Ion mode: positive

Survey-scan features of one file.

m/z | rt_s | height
291.910 | 820 | 1.8e1
703.581 | 820 | 1.3e1
153.139 | 820 | 1.2e1
133.940 | 820 | 1.1e1
716.589 | 820 | 9.1e0
100.909 | 820 | 5.1e0
146.968 | 820 | 4.9e0
186.988 | 821 | 2.7e1
247.890 | 821 | 8.1e0
184.939 | 822 | 1.3e1
114.967 | 822 | 8.1e0
158.973 | 823 | 1.1e1
142.970 | 823 | 5.1e0
747.609 | 825 | 1.5e1
185.939 | 825 | 1.1e1
244.901 | 825 | 1.1e1
297.107 | 826 | 9.1e0
284.921 | 826 | 8.1e0
556.467 | 827 | 2.1e1
187.942 | 827 | 9.5e0
179.079 | 827 | 9.1e0
363.840 | 827 | 5.1e0
791.643 | 828 | 1.1e1
553.459 | 828 | 6.1e0
526.459 | 829 | 2.5e1
174.974 | 829 | 7.1e0
135.979 | 830 | 1.5e1
729.573 | 830 | 1.1e1
189.940 | 830 | 7.1e0
281.877 | 830 | 5.2e0
790.636 | 832 | 3.3e1
185.933 | 833 | 7.1e0
465.405 | 833 | 7.1e0
438.406 | 834 | 2.0e1
250.883 | 834 | 1.9e1
282.289 | 834 | 1.0e1
102.101 | 834 | 9.2e0
100.967 | 835 | 1.7e1
102.514 | 835 | 1.2e1
186.989 | 836 | 2.0e1
111.528 | 836 | 1.6e1
659.564 | 837 | 2.1e1
685.552 | 837 | 1.0e1
119.965 | 837 | 8.1e0
153.144 | 839 | 1.0e1
628.530 | 840 | 1.4e1
391.308 | 840 | 1.3e1
201.989 | 840 | 6.3e0
106.914 | 840 | 5.5e0
660.561 | 841 | 9.1e0
283.280 | 842 | 1.0e1
135.982 | 843 | 1.5e1
103.971 | 843 | 8.1e0
142.997 | 844 | 1.6e1
616.513 | 844 | 1.2e1
571.496 | 845 | 2.3e1
790.636 | 845 | 2.2e1
542.457 | 845 | 5.1e0
540.482 | 846 | 1.6e1
485.145 | 846 | 1.3e1
352.356 | 846 | 1.0e1
183.936 | 846 | 6.1e0
241.897 | 847 | 1.3e1
170.108 | 847 | 4.1e0
495.199 | 848 | 2.2e1
223.077 | 848 | 2.2e1
438.412 | 848 | 2.0e1
111.524 | 848 | 1.7e1
133.944 | 848 | 9.1e0
184.941 | 848 | 6.1e0
297.098 | 849 | 3.1e1
279.185 | 849 | 6.1e0
364.361 | 849 | 6.1e0
141.970 | 850 | 1.8e1
158.969 | 850 | 1.0e1
185.935 | 850 | 9.1e0
409.408 | 850 | 8.1e0
600.516 | 850 | 5.1e0
716.594 | 851 | 1.6e1
703.593 | 852 | 3.0e1
394.379 | 852 | 9.1e0
157.003 | 852 | 8.1e0
673.591 | 852 | 6.1e0
245.895 | 853 | 2.5e1
149.945 | 853 | 1.5e1
183.972 | 853 | 1.3e1
730.610 | 853 | 9.1e0
180.977 | 853 | 4.1e0
686.563 | 854 | 9.1e0
619.483 | 854 | 8.1e0
106.914 | 854 | 8.1e0
282.298 | 854 | 7.1e0
153.137 | 855 | 9.5e0
572.478 | 855 | 8.8e0
440.385 | 855 | 7.1e0
101.078 | 856 | 3.3e1
659.563 | 856 | 2.7e1
224.001 | 856 | 2.0e1
128.041 | 856 | 8.1e0
143.002 | 857 | 1.8e1
628.534 | 857 | 1.3e1
139.999 | 858 | 2.3e1
241.905 | 858 | 1.7e1
186.994 | 858 | 1.6e1
102.132 | 858 | 8.6e0
101.356 | 858 | 3.0e0
244.903 | 859 | 1.2e1
102.511 | 859 | 9.1e0
100.211 | 859 | 3.3e0
181.939 | 860 | 6.1e0
111.528 | 861 | 1.4e1
540.474 | 862 | 1.3e1
108.522 | 862 | 1.2e1
509.427 | 862 | 1.1e1
531.424 | 862 | 6.1e0
224.006 | 863 | 1.7e1
102.013 | 863 | 4.1e0
746.600 | 864 | 2.2e1
158.972 | 864 | 1.3e1
172.996 | 864 | 1.2e1
465.406 | 864 | 1.0e1
760.621 | 865 | 1.0e1
101.080 | 866 | 3.1e1
454.406 | 866 | 7.1e0
223.076 | 866 | 7.1e0
438.402 | 867 | 2.0e1
497.458 | 867 | 7.1e0
106.918 | 867 | 6.1e0
452.418 | 868 | 2.4e1
101.018 | 868 | 2.2e1
377.348 | 868 | 1.6e1
100.965 | 868 | 1.1e1
128.042 | 868 | 9.1e0
686.577 | 868 | 9.1e0
102.098 | 869 | 1.1e1
615.504 | 870 | 1.3e1
244.900 | 870 | 1.2e1
443.359 | 870 | 7.3e0
655.322 | 870 | 6.1e0
355.090 | 871 | 2.1e1
356.096 | 871 | 1.0e1
171.157 | 871 | 6.2e0
367.218 | 872 | 2.7e1
113.973 | 872 | 2.4e1
137.977 | 872 | 6.1e0
181.940 | 872 | 6.1e0
147.945 | 873 | 2.2e1
571.484 | 873 | 1.4e1
119.967 | 873 | 8.1e0
102.516 | 873 | 6.6e0
141.971 | 874 | 1.8e1
752.539 | 874 | 1.7e1
183.977 | 875 | 1.0e1
509.427 | 875 | 9.1e0
366.347 | 875 | 7.1e0
113.022 | 875 | 7.1e0
778.591 | 876 | 2.6e1
338.364 | 876 | 1.5e1
108.525 | 876 | 1.2e1
392.309 | 876 | 1.1e1
410.370 | 876 | 8.1e0
526.459 | 877 | 3.0e1
297.104 | 877 | 2.0e1
615.528 | 877 | 1.3e1
139.995 | 880 | 2.6e1
482.434 | 881 | 3.2e1
149.942 | 881 | 2.0e1
779.584 | 881 | 1.7e1
111.529 | 881 | 7.1e0
141.001 | 883 | 2.4e1
438.397 | 883 | 1.3e1
408.396 | 884 | 1.1e1
246.900 | 884 | 1.0e1
108.914 | 884 | 6.2e0
702.581 | 885 | 1.9e1
496.451 | 885 | 1.0e1
444.420 | 886 | 1.0e1
465.403 | 886 | 7.1e0
102.100 | 887 | 1.4e1
171.164 | 887 | 7.1e0
394.366 | 887 | 6.1e0
527.469 | 887 | 6.1e0
186.992 | 888 | 1.6e1
257.279 | 888 | 6.1e0
149.037 | 889 | 1.2e1
314.927 | 889 | 3.0e0
458.448 | 890 | 1.2e1
128.038 | 890 | 9.1e0
571.499 | 890 | 8.1e0
103.967 | 891 | 8.1e0
928.302 | 891 | 7.1e0
124.973 | 891 | 4.1e0
468.417 | 892 | 6.1e0
297.100 | 893 | 8.1e0
113.024 | 894 | 6.1e0
644.530 | 894 | 4.1e0
183.974 | 895 | 8.1e0
452.410 | 896 | 1.0e1
102.136 | 896 | 8.1e0
441.384 | 896 | 4.1e0
